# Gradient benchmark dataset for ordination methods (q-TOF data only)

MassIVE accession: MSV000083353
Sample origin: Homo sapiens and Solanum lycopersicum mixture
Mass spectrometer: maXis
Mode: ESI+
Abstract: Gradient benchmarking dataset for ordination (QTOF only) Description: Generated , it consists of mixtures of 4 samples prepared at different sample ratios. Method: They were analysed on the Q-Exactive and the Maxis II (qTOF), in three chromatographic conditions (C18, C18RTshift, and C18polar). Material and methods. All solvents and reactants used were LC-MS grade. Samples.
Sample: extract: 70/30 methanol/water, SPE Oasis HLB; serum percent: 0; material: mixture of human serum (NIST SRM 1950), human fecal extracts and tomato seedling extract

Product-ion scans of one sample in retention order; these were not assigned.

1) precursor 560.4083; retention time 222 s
mz:
255.212 542.387 256.222 145.104 161.135 417.256 137.048 93.061 147.114 391.133 243.145 459.370 545.408 440.345 162.107
I:
999 839 348 289 238 236 194 179 173 162 152 152 152 148 147

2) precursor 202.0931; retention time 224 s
mz:
145.066 155.061 117.071 127.055 103.055 115.056 146.069 128.058 156.064 116.059 118.074 104.060 131.052 91.057
I:
999 509 344 257 217 191 126 61 60 36 36 26 26 24

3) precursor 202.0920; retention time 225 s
mz:
145.066 155.062 117.071 115.055 127.055 103.054 146.070 156.066 91.056 128.059 116.061 118.073 131.047 144.060 126.047
I:
999 646 462 232 182 147 116 52 50 41 35 29 24 22 21

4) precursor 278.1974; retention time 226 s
mz:
191.087 218.110 233.134 205.102 117.071 179.087 105.071 203.087 204.094 178.080 192.093 155.087 91.055 129.071 193.102 234.137 219.114 217.104 115.055 206.106 141.071 190.079
I:
999 702 547 523 429 359 338 332 303 286 260 257 202 184 160 133 115 111 99 95 68 53

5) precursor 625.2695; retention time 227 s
mz:
622.030 623.033 540.007 325.107 477.990 558.017 541.010 351.088 393.970 475.994 455.988 307.099 413.978 415.971 331.954
I:
999 310 145 88 59 49 43 42 41 38 36 30 28 27 20

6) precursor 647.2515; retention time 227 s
mz:
337.205 484.174 177.056 469.145 510.156 136.078 468.133 175.031 523.182 622.032 243.092 204.065 164.918 353.163
I:
999 867 848 799 785 614 512 502 497 448 404 399 390 385

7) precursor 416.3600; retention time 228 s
mz:
161.134 255.209 398.340 273.219 147.118 399.340 133.101 177.057 126.127 163.113 147.092 117.061 124.112 123.120 165.095 163.086 201.057 255.023 339.227 225.080 95.046 162.134
I:
999 845 766 694 296 260 164 163 160 153 149 148 146 145 133 123 122 116 115 108 105 105

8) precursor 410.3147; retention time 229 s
mz:
392.295 267.178 171.081 147.081 247.085 173.094 339.227 290.221 321.212 124.112 387.201 393.304 209.079 269.187 351.183 375.218 121.060 303.176 392.252 117.072 351.087
I:
999 868 594 490 469 349 340 328 321 314 293 289 272 253 244 232 228 225 206 190 185

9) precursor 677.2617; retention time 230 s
mz:
484.177 149.059 526.187 360.105 275.005 376.111
I:
999 850 756 737 719 719

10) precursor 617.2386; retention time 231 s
mz:
617.234 540.008 477.996 274.939 393.967 558.022 475.996 289.945 145.056 335.164 339.217 455.978 310.015 290.929 415.966 413.955 103.003 457.994 104.989 121.069 413.978 455.553
I:
999 752 433 307 260 232 225 218 215 192 184 173 148 131 118 117 112 106 105 105 104 101

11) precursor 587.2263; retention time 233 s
mz:
558.013 475.992 337.112 278.032 351.167 455.981 494.008 393.967 557.918 125.997 270.006
I:
999 170 137 130 130 129 121 118 117 108 105

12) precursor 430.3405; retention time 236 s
mz:
412.322 413.325 112.077 271.208 161.134 414.329 273.223 124.117
I:
999 268 119 71 58 37 37 22

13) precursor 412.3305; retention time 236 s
mz:
112.077 161.134 271.204 140.110 247.092 341.234 84.082 155.085 170.999 107.056 121.066 179.070 321.156 146.055
I:
999 793 255 241 206 204 172 166 164 160 156 156 154 152

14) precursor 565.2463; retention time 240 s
mz:
265.087 291.066 247.077 263.071 266.090 121.066 402.170 292.069 237.093 171.045 219.081 248.080 223.078 264.072 403.172 164.071 235.075 209.098 428.150
I:
999 559 269 213 166 158 153 108 106 89 69 47 44 40 36 33 29 26 23

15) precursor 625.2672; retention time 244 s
mz:
622.030 325.107 623.032 351.087 307.098 540.006 293.082 326.111 462.191 352.090 265.086 201.056 558.016 477.990 541.009 308.100 121.066 475.994 393.972 323.091 415.973 294.085
I:
999 508 311 303 179 153 114 103 77 69 61 61 56 54 42 41 37 36 36 35 27 27

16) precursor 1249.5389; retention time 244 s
mz:
325.107 625.254 462.190 351.088 626.258 326.113 463.193 488.169 352.091 489.173 627.265 121.067 138.093 647.235 307.103 625.173 327.114 626.211 353.091 788.442 165.040 293.082
I:
999 627 537 415 283 261 180 134 61 57 44 44 43 40 39 36 35 30 29 28 26 25

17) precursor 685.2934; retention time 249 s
mz:
325.107 351.089 293.083 326.107 201.062 177.055 297.115 194.083 308.096 307.104 352.085 151.078 265.090 492.204 622.036 137.065 294.086 338.083 255.208 321.081 417.342 234.062
I:
999 413 250 190 155 152 152 124 119 114 110 109 92 90 85 62 57 55 53 51 51 50

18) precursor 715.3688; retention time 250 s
mz:
365.102 553.297 201.045 697.335 197.098 713.337 255.211 351.110 467.037 233.159
I:
999 847 591 442 355 351 332 324 324 313

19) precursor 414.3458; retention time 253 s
mz:
396.327 253.195 412.322 271.208 157.103 269.193 147.117 272.210 394.310 126.129 254.201 397.328 197.132 159.117 211.152 175.115 114.092 145.102 225.164 121.101 151.117 133.102
I:
999 960 752 538 373 303 275 214 214 212 200 182 180 167 124 123 109 106 101 96 91 90

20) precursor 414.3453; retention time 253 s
mz:
253.196 396.326 271.208 157.102 397.328 159.118 254.199 175.113 147.118 272.210 145.103 133.103 109.102 121.102 171.119 124.113 412.320 126.129 114.092 211.150 197.134 173.133
I:
999 910 660 304 255 221 200 197 166 140 113 107 100 94 93 93 92 86 82 76 68 67

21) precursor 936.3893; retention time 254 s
mz:
799.288 771.294 634.207 800.290 772.295 471.146 608.221 538.149 801.305 121.064 497.126 635.208 675.224 375.088 321.107 773.318 263.073 349.117 388.116 512.171 472.157 324.104
I:
999 383 334 330 270 147 147 143 129 117 107 105 105 81 68 59 57 52 51 49 49 47

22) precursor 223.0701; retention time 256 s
mz:
209.014 191.003 207.034 169.035 208.035 192.008 210.014 213.004 198.954 211.010 196.982 171.013 173.007 133.018 194.997 135.050
I:
999 538 521 289 226 153 102 93 89 89 73 68 66 58 57 55

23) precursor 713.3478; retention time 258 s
mz:
713.339 551.300 365.104 319.175 205.045 322.859 120.086 249.110 444.682
I:
999 76 64 57 52 52 50 48 48

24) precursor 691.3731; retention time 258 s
mz:
349.239 275.199 350.242 602.029 540.006 147.116 276.211 349.204 133.103 145.095 121.066 520.012 519.986 413.133 177.124 159.122 257.190 164.071 241.141 117.068 179.140 149.128
I:
999 533 262 218 177 154 147 143 138 125 102 95 89 86 84 77 74 68 67 63 63 59

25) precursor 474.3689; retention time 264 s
mz:
273.222 414.335 415.338 161.134 385.310 255.212 396.324 274.226 149.096 456.347 386.312 163.112 147.119 397.316 162.134 159.117 256.215 131.085 140.109 457.354 357.276 187.145
I:
999 902 297 293 278 249 210 165 114 104 92 78 71 69 67 54 50 45 43 28 27 26

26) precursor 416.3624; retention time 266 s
mz:
273.221 161.134 398.343 255.211 414.336 274.223 399.345 147.117 256.216 159.118 114.094 253.194 396.324 271.207 126.129 162.139 121.101 173.133 119.052 397.330 135.117 109.102
I:
999 757 678 516 345 246 217 211 154 140 130 120 110 110 101 91 73 65 63 58 57 56

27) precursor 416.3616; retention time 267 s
mz:
161.134 273.222 398.341 255.212 399.344 274.225 147.118 256.215 159.118 162.137 126.129 114.092 124.113 145.102 173.134 107.086 163.113 199.149 133.102 135.118 149.133 215.181
I:
999 933 894 712 254 178 160 142 116 113 101 84 75 66 65 51 47 45 42 41 39 39

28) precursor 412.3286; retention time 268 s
mz:
161.133 398.341 269.190 273.221 255.212 394.309 149.134 126.129 395.310 147.119 114.093 109.103 270.192 161.104 107.089 124.113 253.198 145.106 173.135 159.119 121.101 107.052
I:
999 623 582 516 426 375 354 241 218 198 172 113 111 108 102 98 98 79 71 70 70 69

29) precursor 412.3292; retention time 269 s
mz:
394.311 269.190 149.133 161.134 395.317 270.196 255.212 147.084 114.093 126.128 273.222 175.114 147.120 93.070 124.113 107.050 133.065 173.097 396.316 107.086 145.105 398.341
I:
999 837 470 338 247 242 173 157 148 139 136 127 120 118 109 105 100 97 90 85 84 81

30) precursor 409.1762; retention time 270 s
mz:
394.314 149.134 339.223 269.191 126.131 357.242 321.208 173.097 159.090 251.064 175.108 187.022 145.102 394.252
I:
999 738 646 642 203 203 148 146 145 143 131 130 125 118
